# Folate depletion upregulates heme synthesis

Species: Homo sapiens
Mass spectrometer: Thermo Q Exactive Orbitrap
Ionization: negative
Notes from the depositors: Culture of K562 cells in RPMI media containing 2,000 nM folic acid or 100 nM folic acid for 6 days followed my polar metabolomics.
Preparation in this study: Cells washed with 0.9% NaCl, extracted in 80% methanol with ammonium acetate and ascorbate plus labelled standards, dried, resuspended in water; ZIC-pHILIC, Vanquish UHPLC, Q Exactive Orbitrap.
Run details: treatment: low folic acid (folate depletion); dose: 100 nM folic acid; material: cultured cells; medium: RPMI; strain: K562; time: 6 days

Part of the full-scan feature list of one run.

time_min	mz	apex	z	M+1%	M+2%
12.99	177.004	1.2e5	-	-	-
12.99	147.030	1.1e5	-	-	-
12.99	225.004	9.2e4	-	-	-
12.99	430.056	8.1e4	-	-	-
12.99	331.031	7.8e4	-	-	-
12.99	302.052	7.8e4	-	-	-
13.03	287.041	2.3e5	1	8	-
13.03	304.031	2.0e5	1	14	-
13.03	330.047	1.7e5	1	19	-
13.03	565.934	1.1e5	1	32	22
13.05	492.092	1.1e5	1	20	-
13.07	181.014	2.0e5	-	-	-
13.07	201.040	8.8e4	-	-	-
13.09	475.049	8.1e4	-	-	-
13.10	453.066	6.4e5	1	13	3
13.10	226.029	4.4e5	1	5	-
13.10	240.871	7.5e4	-	-	-
13.14	240.015	1.6e5	1	10	-
13.14	343.042	9.7e4	1	9	-
13.21	231.014	3.3e5	-	-	-
13.21	159.030	2.5e5	-	-	-
13.21	301.020	1.1e5	1	14	-
13.21	329.015	8.0e4	-	-	-
13.25	132.030	9.7e4	-	-	-
13.29	277.056	1.3e5	-	-	-
13.36	293.015	1.7e5	-	-	-
13.38	328.031	4.0e5	-	-	-
13.40	332.026	1.5e5	-	-	-
13.43	114.020	8.1e5	1	5	-
13.43	161.009	2.7e5	1	6	-
13.43	372.019	7.8e4	-	-	-
13.47	86.025	8.5e4	-	-	-
13.50	187.025	3.4e5	1	9	-
13.50	217.035	1.2e5	-	-	-
13.50	110.024	1.1e5	-	-	-
13.50	262.020	1.0e5	-	-	-
13.50	239.019	9.0e4	-	-	-
13.50	216.999	7.8e4	-	-	-
13.54	342.044	5.8e5	1	11	2
13.54	216.051	1.9e5	-	-	-
13.54	364.026	1.7e5	-	-	-
13.54	159.527	1.4e5	2	13	-
13.54	127.004	1.2e5	-	-	-
13.54	111.009	1.2e5	-	-	-
13.54	172.061	8.3e4	-	-	-
13.54	386.008	7.5e4	-	-	-
13.56	424.036	1.2e5	-	-	-
13.56	284.041	9.6e4	-	-	-
13.58	323.025	1.4e5	-	-	-
13.58	173.009	8.3e4	-	-	-
13.61	74.994	7.8e4	-	-	-
13.65	227.020	2.2e5	1	10	-
13.65	209.009	1.4e5	-	-	-
13.67	240.015	1.2e5	-	-	-
13.69	153.067	2.9e5	-	-	-
13.69	140.983	2.3e5	-	-	-
13.78	381.058	1.5e5	1	18	-
13.98	145.098	6.5e5	1	8	-
13.98	315.047	4.1e5	1	13	-
14.05	188.939	1.4e5	-	-	-
14.09	197.009	3.4e5	-	-	-
14.09	125.024	2.0e5	-	-	-
14.12	228.932	1.0e5	-	-	-
14.16	273.025	1.9e5	1	12	-
14.23	222.915	1.3e5	-	-	-
14.27	94.993	1.4e5	-	-	-
14.31	90.971	2.9e5	-	-	-
14.31	137.024	1.8e5	-	-	-
14.38	155.035	2.4e5	1	7	-
14.38	74.994	7.9e4	-	-	-
14.38	225.004	7.5e4	-	-	-
14.42	131.082	8.1e5	-	-	-
14.42	90.971	2.6e5	-	-	-
14.42	331.067	1.8e5	-	-	-
14.42	136.033	8.4e4	-	-	-
14.45	105.019	2.1e5	-	-	-
14.52	223.025	3.4e5	1	14	-
14.52	164.056	1.8e5	-	-	-
14.52	174.102	1.3e5	1	12	-
14.52	134.046	8.7e4	-	-	-
14.52	295.034	8.4e4	-	-	-
14.54	290.051	2.1e5	-	-	-
14.58	521.327	1.2e5	1	28	-
14.60	369.198	7.5e5	1	14	-
14.60	195.086	6.5e5	1	7	-
14.60	156.078	2.6e5	-	-	-
14.60	237.124	2.2e5	1	16	-
14.60	347.216	1.8e5	1	14	-
14.60	203.020	8.6e4	-	-	-
14.62	235.079	1.5e5	-	-	-
14.62	391.180	1.4e5	1	13	-
14.63	293.176	4.5e5	1	19	-
14.63	178.060	2.4e5	-	-	-
14.63	183.113	2.3e5	-	-	-
14.63	213.084	9.2e4	1	18	-
14.67	235.121	1.4e5	-	-	-
14.67	229.062	1.2e5	-	-	-
14.71	301.050	1.1e5	-	-	-
14.74	154.947	5.6e5	-	-	-
14.74	232.924	2.6e5	-	-	-
14.78	173.957	1.6e5	-	-	-
14.78	174.955	9.8e4	-	-	-
14.81	116.928	1.2e5	-	-	-
14.92	90.971	2.3e5	-	-	-
14.92	194.906	1.8e5	-	-	-
15.18	96.977	7.6e4	-	-	-
15.21	122.967	1.4e5	-	-	-
15.29	94.993	1.8e5	-	-	-
15.29	254.981	8.1e4	-	-	-
15.65	94.993	2.1e5	-	-	-
15.73	156.943	1.7e5	-	-	-
15.76	94.993	1.9e5	-	-	-
15.76	96.977	8.3e4	-	-	-
15.80	135.030	7.5e5	-	-	-
15.98	90.971	2.4e5	-	-	-
16.35	135.030	5.9e5	-	-	-
16.35	94.993	2.8e5	-	-	-
16.38	90.971	2.4e5	-	-	-
16.56	156.960	1.2e5	-	-	-
16.64	94.993	2.8e5	-	-	-
16.71	90.971	2.3e5	-	-	-
16.86	135.030	6.1e5	-	-	-
16.93	94.993	3.2e5	-	-	-
17.13	314.886	8.7e4	-	-	-
17.26	94.993	3.2e5	-	-	-
17.26	172.970	1.1e5	-	-	-
17.29	154.960	1.0e5	-	-	-
17.33	328.925	2.2e5	-	-	-
17.33	250.947	1.9e5	-	-	-
17.33	406.902	1.6e5	-	-	-
17.55	254.919	1.3e5	-	-	-
17.62	90.971	2.3e5	-	-	-
17.69	94.993	3.7e5	-	-	-
17.95	94.993	3.8e5	-	-	-
18.02	100.986	1.7e5	-	-	-
18.02	122.967	1.6e5	-	-	-
18.13	156.908	1.1e5	-	-	-
18.17	100.985	2.2e5	-	-	-
18.17	105.019	1.9e5	-	-	-
18.39	100.985	2.4e5	-	-	-
18.46	94.993	4.3e5	-	-	-
18.46	262.907	8.4e4	-	-	-
18.57	100.985	3.1e5	-	-	-
18.79	143.108	3.0e5	1	11	-
18.82	222.915	1.8e5	-	-	-
18.86	122.962	1.5e5	-	-	-
18.86	246.929	1.2e5	-	-	-
18.90	394.851	9.4e4	-	-	-
18.93	122.963	3.3e5	-	-	-
18.93	207.953	1.9e5	-	-	-
18.93	683.776	1.2e5	-	-	-
18.97	228.920	4.2e5	-	-	-
18.97	256.926	2.2e5	-	-	-
18.97	120.972	2.2e5	-	-	-
18.97	686.780	2.2e5	-	-	-
18.97	162.953	2.1e5	-	-	-
18.97	102.990	1.4e5	-	-	-
18.97	878.713	1.3e5	-	-	-
18.97	246.898	9.0e4	-	-	-
18.97	352.894	8.0e4	-	-	-
18.97	347.907	7.9e4	-	-	-
19.00	296.907	8.1e5	1	9	-
19.00	442.865	5.7e5	-	-	-
19.00	484.850	5.7e5	-	-	-
19.00	188.930	5.1e5	-	-	-
19.00	970.686	4.7e5	-	-	-
19.00	633.295	4.2e5	2	53	-
19.00	772.248	3.7e5	-	-	-
19.00	666.281	3.6e5	-	-	-
19.00	246.942	3.1e5	-	-	-
19.00	188.946	2.8e5	-	-	-
19.00	202.952	2.7e5	-	-	-
19.00	767.417	2.7e5	-	-	-
19.00	204.970	2.4e5	-	-	-
19.00	696.772	2.4e5	-	-	-
19.00	270.942	1.9e5	-	-	-
19.00	654.790	1.8e5	-	-	-
19.00	124.001	1.7e5	-	-	-
19.00	454.351	1.5e5	-	-	-
19.00	269.927	1.5e5	-	-	-
19.00	313.917	1.5e5	-	-	-
19.00	208.954	1.2e5	-	-	-
19.00	478.857	1.2e5	-	-	-
19.00	220.179	1.2e5	-	-	-
19.00	344.877	9.7e4	-	-	-
19.00	450.841	9.5e4	-	-	-
19.00	364.873	9.3e4	-	-	-
19.00	73.977	9.1e4	-	-	-
19.00	697.107	8.8e4	-	-	-
19.00	397.860	8.8e4	-	-	-
19.00	70.313	8.5e4	-	-	-
19.00	418.866	7.7e4	-	-	-
19.02	613.300	3.8e5	-	-	-
19.02	440.892	1.2e5	-	-	-
19.02	356.884	9.5e4	-	-	-
19.04	897.707	8.0e5	-	-	-
19.04	908.707	5.4e5	-	-	-
19.04	864.722	4.9e5	-	-	-
19.04	560.316	4.6e5	2	43	-
19.04	82.975	4.1e5	-	-	-
